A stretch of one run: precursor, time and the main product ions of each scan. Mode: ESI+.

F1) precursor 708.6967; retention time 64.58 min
146.983 = 709
184.074 = 10000
185.077 = 3411
186.078 = 884
327.080 = 652
495.265 = 3113
551.326 = 3987
581.359 = 1146
582.371 = 2483
607.389 = 2123

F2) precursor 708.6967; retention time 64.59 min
183.988 = 1529
563.713 = 2363
581.522 = 2987
582.489 = 3340
585.655 = 2442
650.754 = 2207
653.521 = 6486
663.494 = 10000
690.731 = 3784
691.788 = 4553

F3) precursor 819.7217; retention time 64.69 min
184.009 = 10000
184.985 = 2822
185.980 = 984
801.817 = 1401
819.733 = 638

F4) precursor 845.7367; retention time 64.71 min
183.971 = 10000
184.972 = 2067
186.005 = 862
660.646 = 2036
786.673 = 491
802.624 = 443
827.812 = 1389
845.731 = 1262

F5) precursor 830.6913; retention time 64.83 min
183.992 = 10000
184.993 = 2222
185.992 = 618
689.732 = 2485

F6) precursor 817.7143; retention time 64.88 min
184.018 = 10000
184.997 = 1416
800.756 = 1199

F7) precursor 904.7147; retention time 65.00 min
183.988 = 10000
184.986 = 676
592.509 = 1433
721.762 = 469
763.723 = 673
822.812 = 784
844.653 = 2297
845.660 = 1194
886.904 = 757
887.889 = 621

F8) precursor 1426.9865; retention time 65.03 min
624.817 = 1329
802.732 = 10000
803.781 = 3479
823.695 = 1207
824.751 = 1348
850.764 = 1440
877.811 = 1542
878.564 = 1261
1172.841 = 899
1409.045 = 2037

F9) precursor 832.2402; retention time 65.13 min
149.045 = 2932
184.074 = 3909
221.085 = 4663
281.051 = 4468
285.010 = 1763
299.062 = 3037
341.018 = 2423
355.070 = 10000
359.029 = 1775
415.037 = 2404

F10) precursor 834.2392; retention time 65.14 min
149.045 = 5381
184.073 = 3035
221.084 = 6416
225.043 = 2274
281.051 = 5381
285.010 = 2416
299.062 = 3613
355.070 = 10000
356.070 = 4553
357.068 = 6416

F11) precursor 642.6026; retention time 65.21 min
229.961 = 1784
292.299 = 10000
318.692 = 2031
349.164 = 2029
377.239 = 1861
416.075 = 1880
465.238 = 2102
475.313 = 1849
505.551 = 1860
577.097 = 2106

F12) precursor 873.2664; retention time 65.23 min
184.018 = 6963
184.989 = 2301
186.001 = 1216
599.621 = 7974
687.801 = 2009
688.757 = 1171
813.674 = 10000
814.786 = 4924
854.940 = 3945
855.874 = 2993

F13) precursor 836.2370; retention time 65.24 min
120.966 = 3611
149.045 = 4932
164.008 = 4258
184.074 = 5894
221.084 = 5659
283.048 = 3882
355.071 = 4858
356.071 = 4902
357.068 = 10000
358.069 = 3801

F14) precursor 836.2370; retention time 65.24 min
355.086 = 5903
356.066 = 5239
357.041 = 9180
358.060 = 4011
448.363 = 5645
474.430 = 4092
776.660 = 3928
777.673 = 4934
792.660 = 10000
793.675 = 3750

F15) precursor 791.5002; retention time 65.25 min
183.999 = 3257
321.941 = 2238
417.449 = 5474
435.411 = 10000
605.619 = 1312
606.603 = 6489
645.662 = 1379
649.704 = 781
667.691 = 1576
774.319 = 2313

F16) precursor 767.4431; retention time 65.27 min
183.991 = 1553
339.957 = 1666
375.416 = 3184
393.327 = 10000
620.638 = 3198
642.619 = 2881
669.535 = 1815
707.531 = 2957
749.713 = 1722
750.420 = 2605

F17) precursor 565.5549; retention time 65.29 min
127.056 = 1716
155.076 = 2188
169.184 = 2537
183.134 = 2668
197.184 = 1817
253.260 = 4579
291.289 = 3512
297.250 = 4593
309.303 = 10000
547.718 = 1625

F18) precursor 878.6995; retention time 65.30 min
183.988 = 10000
592.581 = 472
737.724 = 1476
818.697 = 1104
819.774 = 806

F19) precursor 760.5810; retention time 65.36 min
184.018 = 10000
313.297 = 605
341.345 = 426
364.279 = 1000
369.384 = 992
392.321 = 3984
420.371 = 1986
448.405 = 4595
619.688 = 1186
742.728 = 1555

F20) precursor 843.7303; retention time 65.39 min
183.964 = 10000
702.742 = 882
825.818 = 1771

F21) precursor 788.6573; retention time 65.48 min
183.987 = 2223
392.335 = 1287
393.316 = 1638
394.315 = 623
396.366 = 524
448.424 = 568
449.395 = 819
450.374 = 435
647.681 = 10000
770.695 = 739

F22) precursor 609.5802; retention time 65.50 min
268.300 = 10000
269.304 = 4062
286.311 = 2532
287.314 = 1013
340.358 = 2668
341.361 = 1486
590.625 = 4517
591.628 = 7773

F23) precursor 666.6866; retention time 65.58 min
255.141 = 591
267.289 = 1288
282.282 = 605
309.279 = 770
311.294 = 10000
339.910 = 608
497.270 = 703
624.619 = 958
630.634 = 731
648.654 = 2227

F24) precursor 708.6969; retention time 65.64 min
184.141 = 1115
585.425 = 590
632.697 = 6742
650.710 = 10000
652.637 = 2068
653.633 = 675
663.552 = 5710
690.777 = 3317
691.724 = 6165
693.509 = 1472

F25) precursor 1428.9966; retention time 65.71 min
576.679 = 3308
577.669 = 4211
603.635 = 2026
824.032 = 1962
850.552 = 2018
851.576 = 9019
852.601 = 10000
853.578 = 5029
854.602 = 2209
879.688 = 1991

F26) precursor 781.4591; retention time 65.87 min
340.009 = 1495
389.418 = 4207
407.394 = 10000
764.296 = 2969

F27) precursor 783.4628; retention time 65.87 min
95.085 = 1072
146.982 = 7427
184.073 = 10000
263.286 = 699
341.999 = 798
440.707 = 684
578.514 = 1459
599.502 = 2993
600.500 = 1743
764.829 = 661

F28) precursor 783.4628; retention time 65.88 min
340.026 = 2070
389.466 = 3586
391.451 = 3086
407.462 = 10000
408.490 = 7529
409.464 = 8018
723.543 = 5063
724.646 = 2460
765.734 = 3970
766.503 = 4111

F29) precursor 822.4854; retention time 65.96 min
183.998 = 10000
763.636 = 3804
804.708 = 431

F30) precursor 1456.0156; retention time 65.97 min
601.714 = 7056
602.685 = 10000
603.701 = 3281
754.056 = 5513
846.684 = 2881
850.581 = 4639
852.741 = 4836
855.389 = 3567
1093.886 = 3357
1192.300 = 3450

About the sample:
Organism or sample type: Homo sapiens
Instrument: LTQ Orbitrap Velos
Sample: material: Calu-3 2B4 cells; method: lipidomics, positive mode; time: 12 hours; treatment: icMERS-CoV infection
Dataset: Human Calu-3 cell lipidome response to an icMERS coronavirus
